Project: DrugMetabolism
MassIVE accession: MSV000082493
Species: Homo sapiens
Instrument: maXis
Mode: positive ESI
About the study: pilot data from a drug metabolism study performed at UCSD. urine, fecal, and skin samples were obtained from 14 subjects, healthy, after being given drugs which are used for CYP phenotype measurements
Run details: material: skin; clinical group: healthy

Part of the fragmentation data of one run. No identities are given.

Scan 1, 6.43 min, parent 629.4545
81.0264, 511
101.0911, 76
115.1088, 861
117.0875, 343
173.1523, 999
175.1325, 276
185.1341, 638
214.1555, 892
231.1954, 290
232.1986, 100
233.1739, 188
243.1763, 349
272.1971, 155
289.2386, 91
301.2193, 168
347.2795, 67
369.2574, 66
371.2396, 70
429.2819, 122
485.3360, 82
487.3247, 71
627.4772, 81

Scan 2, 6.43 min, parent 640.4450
81.0254, 6
115.1078, 16
173.1501, 19
185.1358, 10
214.1506, 7
231.1897, 6
243.1765, 10
272.2009, 15
301.2193, 7
301.7251, 5
559.4147, 6
637.5351, 24
637.9667, 14
638.4688, 31
638.5418, 15
640.4445, 999

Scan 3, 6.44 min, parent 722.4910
117.0873, 64
137.1053, 25
166.1308, 24
175.1320, 80
233.1746, 25
327.0771, 24
383.1439, 25
439.2062, 74
440.2078, 21
495.2668, 219
496.2690, 55
551.3292, 273
552.3323, 110
607.3920, 432
608.3939, 156
609.3945, 23
663.4543, 999
664.4561, 557
665.4588, 94
685.4354, 123
686.4318, 40

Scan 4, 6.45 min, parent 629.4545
81.0267, 513
101.0929, 100
115.1087, 750
116.1128, 70
117.0882, 339
173.1526, 999
174.1568, 118
175.1304, 145
185.1339, 613
214.1548, 921
231.1953, 383
233.1753, 166
243.1770, 412
244.1776, 59
272.1965, 230
289.2397, 89
301.2176, 171
330.2375, 75
347.2814, 71
371.2416, 79
429.2845, 76
487.3203, 73

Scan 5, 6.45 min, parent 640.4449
81.0257, 9
115.1097, 10
173.1533, 21
185.1326, 9
214.1552, 18
243.1771, 11
272.1961, 10
325.2005, 5
337.0998, 8
637.5397, 18
637.9673, 25
638.4695, 28
638.5362, 11
640.4449, 999

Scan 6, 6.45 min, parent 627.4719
81.0268, 439
101.0921, 80
115.1095, 645
117.0882, 318
173.1523, 999
174.1566, 120
175.1311, 210
185.1342, 536
214.1546, 785
231.1948, 345
233.1752, 171
243.1791, 289
272.1958, 170
289.2406, 102
301.2184, 111
371.2367, 81
387.2744, 72
427.3015, 102
429.2829, 127
487.3224, 89
543.3831, 85
624.0294, 236

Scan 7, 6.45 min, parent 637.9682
81.0259, 214
115.0749, 122
115.1080, 684
117.0884, 208
173.1534, 999
175.1298, 204
185.1400, 136
214.1551, 585
231.1973, 172
233.1763, 126
243.1758, 558
272.1947, 212
289.2366, 204
301.2209, 260
326.2041, 141
337.1013, 174
387.2677, 126
617.4595, 227
629.4756, 147
635.4628, 497
636.4585, 176
637.9669, 764

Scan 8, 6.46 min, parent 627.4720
81.0264, 432
101.0919, 124
115.1083, 761
117.0882, 317
173.1523, 999
174.1550, 105
175.1335, 219
185.1337, 717
214.1549, 881
231.1967, 328
233.1747, 174
243.1772, 419
272.1976, 209
272.6963, 68
289.2376, 122
291.2150, 68
301.2155, 113
347.2766, 102
371.2389, 104
429.2848, 96
485.3484, 65
624.0331, 190

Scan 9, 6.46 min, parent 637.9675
81.0257, 349
115.1082, 659
117.0874, 169
173.1521, 819
175.1347, 130
185.1342, 506
214.1552, 645
231.1883, 196
233.1774, 171
243.1753, 488
272.2055, 161
289.2364, 115
301.2129, 137
301.7202, 169
325.1960, 157
429.2894, 147
559.5630, 88
563.3731, 90
621.4173, 100
629.4540, 146
635.4841, 130
637.9696, 999

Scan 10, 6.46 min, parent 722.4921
108.0828, 30
117.0875, 49
137.1057, 26
166.1283, 24
175.1316, 43
233.1739, 22
327.0771, 23
383.1416, 44
439.2029, 82
440.2098, 36
495.2674, 188
496.2698, 62
551.3290, 280
552.3331, 127
607.3925, 394
608.3976, 137
609.4014, 29
663.4533, 999
664.4591, 460
665.4579, 104
685.4342, 162
686.4395, 30

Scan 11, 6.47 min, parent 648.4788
99.0709, 35
101.0938, 53
115.1085, 202
117.0882, 399
133.0831, 34
173.1534, 164
174.1410, 52
175.1319, 298
231.1986, 31
232.1787, 40
233.1737, 82
291.2155, 60
337.1057, 999
337.1450, 32
338.1075, 190
407.3020, 37
423.3644, 37
524.3986, 32
531.2578, 34
645.4860, 79
646.4262, 44
646.5982, 36

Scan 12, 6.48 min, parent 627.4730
81.0261, 339
101.0930, 109
115.1084, 645
116.1124, 66
117.0877, 338
173.1531, 999
174.1557, 89
175.1316, 161
185.1340, 641
214.1555, 839
231.1954, 251
233.1752, 153
243.1763, 355
272.1973, 199
272.6980, 81
289.2399, 104
301.2206, 103
347.2771, 86
371.2383, 65
429.2823, 92
487.3236, 79
624.0334, 228

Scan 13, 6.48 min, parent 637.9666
81.0254, 232
101.0919, 121
115.1093, 397
117.0908, 184
173.1517, 476
174.1514, 79
185.1345, 414
214.1542, 282
231.1921, 174
233.1692, 92
243.1769, 417
272.2023, 249
301.2158, 114
337.1072, 171
388.2807, 79
629.4501, 106
629.9562, 179
635.4481, 81
635.4878, 109
637.9647, 999

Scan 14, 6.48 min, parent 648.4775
99.0768, 64
115.1092, 357
117.0902, 454
135.1052, 52
173.1531, 447
175.1354, 341
203.1596, 71
227.1280, 60
231.1944, 76
233.1423, 70
233.1720, 255
291.2158, 51
337.0493, 52
337.1077, 999
338.1061, 166
349.2590, 74
424.3672, 58
601.4522, 61
645.4713, 90
646.4221, 100
646.4828, 70
646.5286, 57

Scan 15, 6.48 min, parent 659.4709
115.1068, 236
117.0867, 114
173.1525, 357
175.1353, 50
214.1541, 185
231.2016, 77
233.1748, 102
243.1748, 88
248.2016, 53
272.2013, 50
273.1844, 71
353.1129, 50
383.1407, 168
411.3628, 46
439.2067, 171
495.2679, 674
496.2681, 81
551.3326, 819
552.3312, 112
607.3926, 999
608.3913, 284
657.5315, 56

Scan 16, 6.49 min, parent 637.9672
81.0279, 123
101.0953, 92
115.1080, 608
117.0885, 110
173.1530, 586
174.1566, 82
185.1361, 251
214.1536, 371
231.1958, 188
233.1733, 82
243.1758, 295
272.1970, 240
289.2351, 86
301.2183, 147
325.2012, 90
330.7510, 137
337.1017, 180
559.4238, 92
629.4510, 144
629.9638, 106
635.4684, 89
637.9693, 999

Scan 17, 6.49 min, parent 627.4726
81.0261, 496
101.0918, 178
115.1089, 666
117.0873, 502
173.1525, 995
174.1542, 143
175.1328, 227
185.1339, 812
214.1546, 999
231.1952, 313
233.1738, 226
243.1765, 449
272.1970, 147
289.2365, 199
301.7191, 132
369.2618, 104
371.2401, 175
387.2738, 129
429.2869, 143
485.3484, 142
543.3881, 111
624.0319, 501

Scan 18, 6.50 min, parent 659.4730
81.0267, 240
101.0929, 121
115.1082, 304
173.1516, 400
214.1530, 348
231.1949, 229
241.1858, 127
243.1796, 152
272.1980, 168
327.0793, 262
383.1370, 149
411.1549, 113
411.3616, 155
439.2013, 389
495.2628, 847
496.2699, 152
551.3263, 894
552.3442, 221
601.4350, 105
607.3914, 999
608.3769, 196
657.5361, 215

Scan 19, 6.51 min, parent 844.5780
175.1302, 35
186.1247, 31
244.1651, 39
264.1798, 26
269.1467, 23
301.2043, 25
302.2194, 35
317.8820, 24
331.2264, 45
387.2409, 43
418.2910, 42
504.3272, 29
505.3233, 27
679.4765, 33
737.5018, 38
807.2152, 23
833.5862, 39
841.5884, 61
841.6827, 65
842.0976, 88
842.6022, 123
844.5819, 999

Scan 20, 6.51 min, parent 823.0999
87.0389, 122
99.0768, 399
115.0703, 199
117.0881, 847
137.1022, 512
145.1049, 132
157.1223, 237
166.1240, 278
175.1322, 768
195.1462, 308
204.1507, 337
233.1753, 999
262.2008, 512
291.2189, 275
291.7172, 132
320.2365, 134
331.2418, 147
349.2682, 201
349.7648, 120
425.3062, 152
483.3563, 218
821.5557, 169

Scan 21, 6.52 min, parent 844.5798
157.1041, 28
175.1345, 20
206.1379, 14
244.1649, 20
273.1856, 34
331.2292, 22
365.1302, 16
447.3049, 20
505.3333, 28
563.3776, 30
621.4115, 39
679.4734, 22
680.4617, 14
737.5142, 16
738.5150, 14
840.6332, 14
841.1040, 22
841.5934, 41
841.6320, 31
842.1048, 53
842.6038, 44
844.5792, 999

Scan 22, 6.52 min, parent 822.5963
99.0782, 242
101.0925, 198
108.0814, 203
115.0721, 257
117.0875, 838
137.1059, 436
157.1225, 192
166.1266, 291
175.1338, 747
176.1349, 120
195.1471, 152
204.1534, 380
215.1623, 116
233.1754, 999
262.1980, 449
291.2184, 295
291.7186, 110
320.2375, 113
320.7392, 108
349.2561, 164
483.3538, 225
657.4863, 119

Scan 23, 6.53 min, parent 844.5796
115.0735, 9
117.0891, 11
157.1048, 11
175.1272, 13
186.1221, 22
215.1445, 24
233.1720, 9
293.2028, 13
389.2536, 16
505.3367, 19
563.3838, 21
679.4694, 18
737.5186, 13
738.5069, 11
795.5609, 11
841.0935, 22
841.6105, 10
841.6812, 13
842.1037, 72
842.6042, 75
842.6925, 12
844.5793, 999

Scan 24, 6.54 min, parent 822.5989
87.0389, 167
99.0768, 238
101.0940, 303
108.0828, 554
115.0733, 231
117.0882, 656
137.1048, 276
157.1201, 285
159.1375, 126
166.1272, 333
175.1322, 999
195.1462, 164
204.1532, 416
233.1748, 913
262.1956, 474
291.2181, 527
309.2263, 121
320.2390, 169
320.7389, 124
349.2605, 266
425.3118, 159
483.3534, 165

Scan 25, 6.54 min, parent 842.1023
99.0759, 203
117.0876, 371
157.1047, 438
175.1325, 419
215.1477, 327
217.1779, 190
233.1837, 197
273.1859, 314
291.2127, 235
389.2517, 377
447.2946, 263
503.3214, 485
505.3442, 352
561.3599, 244
563.3725, 606
564.3806, 203
679.4709, 197
680.4647, 209
737.5139, 241
795.5460, 292
839.6047, 292
842.0974, 999

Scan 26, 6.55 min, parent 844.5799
101.0928, 8
117.0881, 13
157.1041, 10
233.1734, 16
244.1662, 9
273.1873, 11
331.2341, 9
389.2545, 19
447.2983, 17
505.3376, 15
563.3838, 9
621.4200, 21
679.4625, 18
735.4846, 7
737.5104, 13
795.5349, 10
841.5898, 9
841.6334, 9
841.6795, 13
842.1035, 75
842.5989, 79
844.5796, 999

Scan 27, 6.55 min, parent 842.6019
115.0717, 245
117.0879, 263
157.1175, 237
175.1321, 233
186.1222, 388
233.1772, 145
244.1695, 197
273.1998, 151
302.2090, 263
389.2560, 283
418.2971, 135
447.3000, 432
505.3289, 165
563.3845, 281
621.4186, 356
679.4581, 187
680.4634, 125
737.5062, 171
796.5417, 155
839.6232, 225
840.1274, 159
842.5974, 999

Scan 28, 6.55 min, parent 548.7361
87.0391, 253
99.0753, 292
101.0943, 123
108.0819, 999
115.0747, 212
117.0857, 338
118.0930, 87
137.1054, 364
157.1192, 208
164.1565, 80
175.1323, 444
176.1291, 94
204.1545, 99
231.1649, 94
233.1745, 459
291.2107, 97
298.3490, 205
309.2268, 109
337.1046, 186
425.3191, 87
545.3653, 87
545.4260, 101

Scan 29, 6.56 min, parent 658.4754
81.0260, 377
101.0936, 140
115.1084, 511
117.0863, 321
173.1515, 999
174.1530, 156
175.1314, 224
185.1341, 345
214.1545, 797
231.1931, 235
233.1711, 162
243.1814, 189
272.1965, 384
272.6974, 145
289.2364, 114
301.2142, 162
330.2390, 187
485.3420, 204
545.3600, 125
607.3983, 105
619.4139, 94
655.5266, 99

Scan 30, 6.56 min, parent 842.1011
99.0767, 171
117.0887, 300
175.1351, 152
177.1157, 219
215.1433, 268
233.1757, 304
243.1587, 144
244.1641, 385
273.1875, 281
302.2118, 239
331.2079, 196
360.2554, 165
447.2948, 337
505.3345, 235
563.3734, 339
621.4169, 225
679.4643, 358
680.4562, 187
737.5175, 167
834.0852, 202
839.6445, 252
842.1002, 999

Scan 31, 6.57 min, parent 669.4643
108.0826, 31
117.0889, 25
166.1287, 38
173.1531, 37
175.1340, 30
185.1330, 19
214.1548, 22
253.8439, 19
301.2193, 19
302.2039, 22
311.2954, 47
325.1917, 26
334.2224, 19
365.1335, 23
575.2918, 21
666.5355, 35
666.9890, 68
667.4915, 19
667.5462, 70
667.6291, 24
667.6729, 19
669.4657, 999

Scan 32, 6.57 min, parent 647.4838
101.0931, 36
102.0934, 31
115.0727, 67
115.1085, 267
116.1122, 103
117.0883, 283
135.1073, 41
153.0960, 29
159.1359, 60
173.1517, 234
174.1521, 33
175.1337, 456
176.1379, 53
199.0054, 35
215.1818, 32
233.1141, 33
233.1752, 72
255.2336, 34
337.1048, 999
338.1066, 105
644.4153, 35
645.4650, 81

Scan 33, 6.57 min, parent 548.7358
87.0412, 151
99.0773, 165
108.0821, 652
115.0724, 413
117.0874, 999
137.1044, 194
139.1196, 86
157.1201, 145
166.1260, 186
175.1297, 410
176.1346, 170
196.0640, 71
199.1721, 102
204.1539, 100
211.0376, 65
233.1726, 255
291.2206, 151
298.3460, 147
305.1386, 72
349.2591, 174
425.3178, 153
483.3548, 133

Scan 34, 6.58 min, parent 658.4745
81.0263, 480
115.1088, 650
116.1121, 85
117.0853, 137
135.0983, 93
173.1535, 999
175.1317, 249
185.1333, 848
214.1553, 854
231.1964, 486
233.1751, 260
243.1746, 357
251.1819, 78
272.1994, 232
272.6988, 129
301.2181, 95
301.7187, 107
330.2369, 173
407.3011, 83
429.2875, 146
445.3186, 109
607.3902, 85

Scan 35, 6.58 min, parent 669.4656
81.0257, 21
115.1082, 42
116.1109, 11
117.0872, 28
137.1050, 19
157.1200, 19
173.1521, 28
175.1288, 14
214.1559, 20
215.1509, 15
233.1788, 24
243.1728, 12
243.2486, 11
301.2155, 13
311.2961, 24
366.1318, 24
389.2487, 13
666.6411, 14
666.9758, 30
667.4893, 41
667.5551, 21
669.4650, 999

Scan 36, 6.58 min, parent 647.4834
99.0767, 82
101.0926, 118
108.0808, 72
115.0732, 100
115.1097, 556
117.0881, 932
118.0929, 130
137.1015, 64
159.1396, 68
173.1521, 861
174.1427, 86
175.1308, 960
231.1928, 155
233.1760, 326
283.2653, 75
291.2190, 127
337.1060, 999
349.2616, 124
423.3686, 60
644.4998, 55
645.4557, 65
645.5093, 94

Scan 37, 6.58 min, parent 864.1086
117.0905, 422
175.1303, 461
186.1232, 999
214.1369, 316
215.1420, 989
233.1771, 422
244.1647, 831
273.1867, 574
302.2085, 822
331.2278, 412
360.2489, 658
369.2552, 400
389.2538, 342
418.2901, 280
447.2962, 470
503.3118, 380
505.3355, 319
563.3814, 374
621.4146, 309
679.4587, 361
833.5851, 303
834.0997, 300

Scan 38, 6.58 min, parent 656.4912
81.0277, 271
99.0766, 88
101.0920, 87
115.1085, 728
117.0885, 359
173.1515, 999
174.1562, 146
175.1305, 123
185.1314, 497
214.1543, 616
231.1958, 355
233.1765, 120
243.1770, 252
272.2007, 226
289.2382, 144
291.2202, 112
311.2204, 91
337.1028, 96
347.2802, 85
411.3643, 96
429.2812, 135
653.5259, 119

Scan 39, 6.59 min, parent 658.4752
81.0268, 456
101.0909, 89
115.1083, 935
116.1110, 68
117.0879, 350
173.1534, 999
174.1554, 85
175.1334, 245
185.1333, 633
214.1555, 814
231.1954, 420
233.1737, 163
243.1765, 338
272.1988, 332
272.7034, 107
273.1969, 69
289.2392, 85
301.2209, 109
347.2796, 93
371.2467, 85
429.2822, 153
543.3954, 92

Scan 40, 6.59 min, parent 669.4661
81.0271, 8
108.0834, 12
115.1099, 24
117.0886, 12
173.1537, 27
185.1326, 11
214.1526, 21
243.1772, 11
272.2000, 11
301.2217, 11
313.1974, 8
325.1983, 11
359.2605, 8
365.1333, 12
371.2376, 9
666.5334, 14
666.6357, 7
666.9890, 35
667.4907, 43
667.5450, 16
667.6373, 10
669.4660, 999

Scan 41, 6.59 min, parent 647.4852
99.0747, 65
100.0808, 46
101.0938, 143
115.0716, 105
115.1093, 582
116.1137, 59
117.0881, 999
118.0928, 92
173.1524, 549
174.1407, 86
175.1319, 805
176.1346, 79
231.1915, 64
232.1881, 57
233.1762, 495
251.1842, 49
291.2164, 107
292.2235, 68
337.1058, 580
338.1089, 64
644.5186, 114
645.4942, 90

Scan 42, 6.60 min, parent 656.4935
81.0262, 573
99.0767, 85
115.0717, 91
115.1091, 720
117.0879, 212
173.1537, 979
174.1560, 151
175.1326, 288
185.1347, 389
214.1550, 999
231.1948, 345
233.1779, 214
243.1775, 503
272.1969, 295
272.7007, 166
301.2203, 174
347.2807, 93
369.2650, 102
371.2437, 167
429.2819, 117
487.3192, 121
601.4249, 119

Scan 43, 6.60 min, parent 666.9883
115.0711, 146
115.1062, 621
117.0889, 415
157.1189, 140
173.1537, 584
175.1308, 417
214.1573, 395
231.1921, 180
233.1727, 149
243.1742, 346
272.1980, 357
301.2255, 153
311.3026, 162
365.1394, 140
495.2590, 220
551.3215, 264
552.3301, 291
607.3870, 269
663.4579, 393
664.4517, 533
664.5017, 229
666.9915, 999

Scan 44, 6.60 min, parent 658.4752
81.0265, 379
99.0765, 68
101.0930, 135
115.1086, 759
116.1127, 86
117.0883, 459
173.1527, 970
174.1564, 141
175.1317, 259
185.1344, 591
214.1538, 999
215.1568, 90
231.1950, 390
233.1732, 199
243.1763, 506
272.1967, 318
289.2350, 108
301.2198, 118
347.2777, 105
369.2629, 69
429.2832, 97
485.3458, 81

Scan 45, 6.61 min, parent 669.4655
81.0261, 6
87.0410, 6
115.1090, 22
116.1103, 7
117.0865, 8
173.1534, 36
185.1330, 11
214.1571, 20
231.1979, 12
243.1786, 23
272.1931, 10
272.7072, 6
301.2195, 6
330.2512, 6
429.2853, 5
666.9900, 43
667.4926, 28
667.5517, 7
669.4658, 999

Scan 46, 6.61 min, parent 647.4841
99.0765, 40
101.0919, 83
108.0813, 32
115.0734, 129
115.1084, 882
116.1150, 34
117.0879, 999
118.0910, 54
145.1213, 51
166.1248, 61
173.1532, 570
174.1477, 56
175.1313, 501
176.1366, 64
231.1931, 155
233.1743, 422
234.1783, 56
261.2062, 37
291.2173, 170
337.1047, 317
349.2568, 70
644.5117, 112

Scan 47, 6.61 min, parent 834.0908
99.0770, 357
101.0919, 363
117.0872, 509
157.1202, 454
175.1298, 747
186.1226, 999
215.1459, 964
233.1751, 421
244.1651, 699
273.1886, 914
302.2072, 469
331.2273, 384
389.2586, 588
447.2946, 399
505.3351, 378
563.3765, 485
621.4178, 558
622.4225, 323
679.4592, 423
737.5021, 418
795.5373, 356
830.0569, 459

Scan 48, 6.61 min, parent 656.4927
81.0270, 382
99.0771, 82
115.1086, 682
116.1129, 81
117.0886, 296
173.1528, 999
174.1544, 139
175.1311, 80
185.1344, 424
214.1554, 759
231.1955, 353
233.1755, 263
243.1756, 238
255.1578, 75
272.1992, 244
289.2355, 140
301.2199, 125
311.2159, 86
371.2369, 113
427.3026, 66
429.2839, 78
485.3478, 83

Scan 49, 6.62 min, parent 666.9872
81.0290, 110
101.0927, 145
115.1082, 443
117.0874, 207
173.1516, 506
175.1283, 114
185.1332, 274
214.1531, 457
231.1953, 223
233.1708, 171
243.1781, 226
272.1940, 218
289.2409, 108
347.2776, 107
365.1367, 110
495.2631, 114
663.4677, 126
663.5505, 133
664.4610, 226
664.5170, 175
664.5526, 117
666.9911, 999

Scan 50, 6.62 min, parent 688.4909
81.0280, 253
101.0928, 352
108.0843, 190
115.1083, 501
117.0877, 230
166.1248, 149
173.1520, 999
174.1571, 162
175.1361, 201
185.1309, 347
186.1246, 128
214.1581, 759
231.1940, 219
243.1774, 482
272.1966, 305
273.1848, 227
301.2198, 162
543.3880, 130
685.4402, 436
685.5231, 130
686.4388, 232
686.8010, 305

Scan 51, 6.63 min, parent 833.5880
99.0759, 295
101.0940, 313
117.0881, 445
157.1004, 270
157.1210, 422
175.1337, 488
186.1233, 865
215.1447, 999
233.1768, 333
244.1687, 787
273.1866, 806
302.2055, 399
331.2283, 343
389.2538, 413
447.2962, 589
505.3346, 460
563.3829, 386
621.4203, 541
737.4966, 460
795.5427, 472
829.5544, 398
830.0564, 437

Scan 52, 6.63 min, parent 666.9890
81.0272, 102
115.1083, 380
117.0881, 356
173.1529, 735
174.1555, 104
175.1314, 187
185.1351, 421
214.1542, 477
231.1978, 197
233.1738, 169
243.1744, 400
272.1982, 303
301.2192, 213
365.1347, 153
495.2624, 101
551.3228, 114
607.3951, 145
608.3926, 123
663.4653, 191
663.5135, 97
664.4979, 145
666.9908, 999

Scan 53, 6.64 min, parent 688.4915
81.0283, 221
101.0948, 156
115.1091, 458
117.0895, 159
173.1503, 999
174.1545, 184
175.1275, 107
185.1346, 154
214.1543, 389
231.1977, 243
233.1778, 196
243.1740, 280
272.2003, 143
289.2360, 93
301.2142, 122
302.2131, 98
337.1066, 126
445.2765, 104
685.4369, 339
685.5562, 180
686.4364, 143
686.8008, 367

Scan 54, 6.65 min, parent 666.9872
81.0277, 128
115.1106, 277
117.0854, 136
173.1528, 398
174.1578, 95
175.1297, 103
185.1342, 100
214.1539, 299
231.1950, 199
233.1707, 138
243.1738, 325
244.1826, 79
272.1946, 306
301.2169, 185
551.3244, 163
607.3972, 81
658.4762, 195
663.4585, 195
663.5441, 101
664.4608, 177
664.5283, 80
666.9877, 999

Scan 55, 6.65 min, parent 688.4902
81.0253, 158
108.0821, 261
115.1089, 699
117.0886, 165
173.1536, 999
175.1330, 222
185.1348, 211
195.8079, 129
214.1557, 314
231.1970, 151
233.1776, 88
243.1712, 241
249.2065, 90
272.1976, 163
289.2396, 112
301.2188, 136
429.2848, 136
658.9995, 114
685.4426, 334
686.4378, 185
686.5054, 233
686.8032, 154

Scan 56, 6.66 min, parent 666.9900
81.0255, 169
115.1090, 771
117.0869, 216
137.1062, 192
173.1523, 665
174.1518, 161
185.1342, 393
214.1562, 490
233.1796, 241
243.1746, 520
272.1962, 272
301.2149, 239
365.1359, 150
495.2654, 306
551.3312, 205
607.3928, 180
608.4052, 248
658.9736, 189
663.4518, 428
663.5563, 187
664.4473, 234
666.9875, 999

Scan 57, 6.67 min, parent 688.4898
87.0407, 115
101.0906, 129
108.0844, 184
115.1082, 565
117.0896, 327
173.1522, 999
175.1268, 349
185.1322, 209
214.1561, 593
231.1961, 159
233.1700, 398
243.1718, 590
255.1645, 165
272.1974, 135
301.2158, 310
330.2311, 189
359.2718, 135
684.5367, 104
685.4365, 349
685.5066, 145
686.4457, 151
686.7970, 198

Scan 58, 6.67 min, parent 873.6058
113.0452, 40
117.0890, 64
175.1356, 37
262.1973, 40
273.1894, 75
290.1585, 48
310.2857, 39
418.3158, 43
447.2930, 43
621.4193, 68
635.4535, 38
741.5169, 42
822.2293, 68
863.6107, 61
869.6110, 65
870.1210, 72
870.6473, 38
871.1259, 153
871.6099, 109
871.6647, 100
872.0615, 43
873.5964, 999

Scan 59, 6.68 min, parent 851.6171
87.0390, 128
99.0752, 353
101.0920, 262
108.0856, 224
115.0712, 288
117.0888, 533
137.1032, 293
157.1222, 198
159.1387, 121
166.1268, 234
175.1322, 802
176.1315, 99
195.1488, 338
204.1484, 163
233.1751, 999
262.1928, 250
291.2193, 316
291.7200, 123
331.7322, 101
425.2985, 121
848.6584, 101
849.5942, 108

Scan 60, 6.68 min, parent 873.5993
138.1131, 27
157.1004, 26
159.1376, 46
175.1340, 45
204.1510, 27
215.1476, 35
286.8539, 24
309.2733, 24
331.2252, 37
389.2480, 37
447.3039, 24
564.3799, 24
621.4208, 51
622.4266, 37
677.4336, 42
679.4799, 42
795.5496, 26
870.1364, 30
870.6666, 27
871.1172, 121
871.6276, 164
873.6010, 999
